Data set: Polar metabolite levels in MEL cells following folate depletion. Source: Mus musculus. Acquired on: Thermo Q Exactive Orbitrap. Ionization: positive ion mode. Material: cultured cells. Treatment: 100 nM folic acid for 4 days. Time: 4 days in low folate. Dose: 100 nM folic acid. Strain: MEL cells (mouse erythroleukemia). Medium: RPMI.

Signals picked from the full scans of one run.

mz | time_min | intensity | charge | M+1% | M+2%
232.154 | 5.10 | 5.4e4 | - | - | -
166.098 | 5.12 | 8.7e4 | - | - | -
155.056 | 5.15 | 1.1e5 | - | - | -
383.217 | 5.15 | 5.8e4 | - | - | -
139.098 | 5.17 | 6.8e5 | - | - | -
128.953 | 5.17 | 4.1e5 | - | - | -
153.051 | 5.17 | 7.1e4 | - | - | -
199.049 | 5.17 | 6.2e4 | - | - | -
236.164 | 5.17 | 6.1e4 | - | - | -
210.134 | 5.17 | 5.9e4 | - | - | -
155.081 | 5.22 | 7.9e4 | - | - | -
159.169 | 5.22 | 7.3e4 | - | - | -
164.067 | 5.22 | 6.7e4 | - | - | -
125.107 | 5.22 | 6.3e4 | - | - | -
456.192 | 5.22 | 5.8e4 | - | - | -
276.195 | 5.25 | 5.0e5 | - | - | -
143.154 | 5.25 | 4.5e5 | - | - | -
330.060 | 5.25 | 1.3e5 | - | - | -
190.126 | 5.25 | 8.2e4 | - | - | -
242.175 | 5.25 | 6.2e4 | - | - | -
187.120 | 5.27 | 2.1e5 | - | - | -
182.104 | 5.27 | 1.2e5 | - | - | -
120.102 | 5.27 | 1.1e5 | - | - | -
200.092 | 5.27 | 7.6e4 | - | - | -
766.536 | 5.27 | 6.3e4 | - | - | -
171.186 | 5.27 | 5.4e4 | - | - | -
228.098 | 5.29 | 8.2e5 | 1 | 10 | -
214.180 | 5.29 | 2.9e5 | - | - | -
127.123 | 5.29 | 1.1e5 | - | - | -
455.188 | 5.32 | 2.6e5 | - | - | -
211.169 | 5.32 | 8.0e4 | - | - | -
212.091 | 5.32 | 5.7e4 | - | - | -
188.128 | 5.32 | 5.7e4 | - | - | -
155.118 | 5.32 | 5.5e4 | - | - | -
250.080 | 5.37 | 8.9e4 | - | - | -
179.068 | 5.37 | 8.4e4 | - | - | -
132.096 | 5.39 | 8.6e4 | - | - | -
188.092 | 5.42 | 1.1e5 | - | - | -
164.044 | 5.42 | 6.6e4 | - | - | -
139.112 | 5.42 | 6.4e4 | - | - | -
173.092 | 5.44 | 3.2e5 | - | - | -
273.157 | 5.44 | 1.1e5 | - | - | -
260.185 | 5.44 | 5.9e4 | - | - | -
308.091 | 5.46 | 7.8e4 | - | - | -
173.129 | 5.46 | 6.8e4 | - | - | -
209.154 | 5.46 | 6.8e4 | - | - | -
268.140 | 5.46 | 6.5e4 | - | - | -
775.638 | 5.46 | 5.7e4 | - | - | -
132.097 | 5.49 | 2.1e5 | - | - | -
111.055 | 5.49 | 9.9e4 | - | - | -
261.121 | 5.49 | 7.7e4 | - | - | -
203.103 | 5.49 | 6.0e4 | - | - | -
250.051 | 5.51 | 1.2e5 | - | - | -
257.153 | 5.51 | 9.4e4 | - | - | -
783.571 | 5.51 | 8.1e4 | - | - | -
730.537 | 5.51 | 8.0e4 | - | - | -
770.604 | 5.51 | 7.5e4 | - | - | -
168.158 | 5.51 | 6.7e4 | - | - | -
142.086 | 5.51 | 6.4e4 | - | - | -
768.588 | 5.51 | 6.3e4 | - | - | -
213.098 | 5.54 | 4.9e5 | - | - | -
209.092 | 5.54 | 3.2e5 | - | - | -
176.066 | 5.54 | 2.2e5 | - | - | -
252.102 | 5.54 | 1.4e5 | - | - | -
620.436 | 5.54 | 1.2e5 | - | - | -
216.058 | 5.54 | 9.2e4 | - | - | -
269.211 | 5.54 | 8.2e4 | - | - | -
163.133 | 5.54 | 7.5e4 | - | - | -
238.180 | 5.54 | 7.4e4 | - | - | -
678.505 | 5.54 | 6.9e4 | - | - | -
156.077 | 5.54 | 6.5e4 | - | - | -
258.108 | 5.54 | 6.4e4 | - | - | -
100.076 | 5.54 | 5.9e4 | - | - | -
390.204 | 5.54 | 5.7e4 | - | - | -
138.122 | 5.56 | 1.3e5 | - | - | -
240.142 | 5.56 | 1.0e5 | - | - | -
308.118 | 5.56 | 9.1e4 | - | - | -
200.128 | 5.56 | 7.2e4 | - | - | -
160.181 | 5.56 | 7.1e4 | - | - | -
371.326 | 5.56 | 6.0e4 | - | - | -
294.155 | 5.56 | 5.9e4 | - | - | -
132.108 | 5.58 | 1.8e5 | - | - | -
132.062 | 5.58 | 6.6e4 | - | - | -
372.154 | 5.58 | 6.4e4 | - | - | -
148.097 | 5.58 | 6.0e4 | - | - | -
294.181 | 5.58 | 5.8e4 | - | - | -
243.170 | 5.61 | 3.7e5 | - | - | -
370.233 | 5.61 | 2.2e5 | 1 | 21 | -
133.099 | 5.61 | 1.1e5 | - | - | -
141.123 | 5.61 | 1.0e5 | - | - | -
139.125 | 5.61 | 9.6e4 | - | - | -
126.066 | 5.61 | 6.4e4 | - | - | -
86.060 | 5.61 | 6.3e4 | - | - | -
255.145 | 5.61 | 6.0e4 | - | - | -
332.145 | 5.61 | 5.8e4 | - | - | -
811.668 | 5.61 | 5.8e4 | - | - | -
133.133 | 5.61 | 5.5e4 | - | - | -
377.251 | 5.61 | 5.5e4 | - | - | -
221.092 | 5.63 | 2.2e5 | - | - | -
469.436 | 5.63 | 1.8e5 | 1 | 44 | -
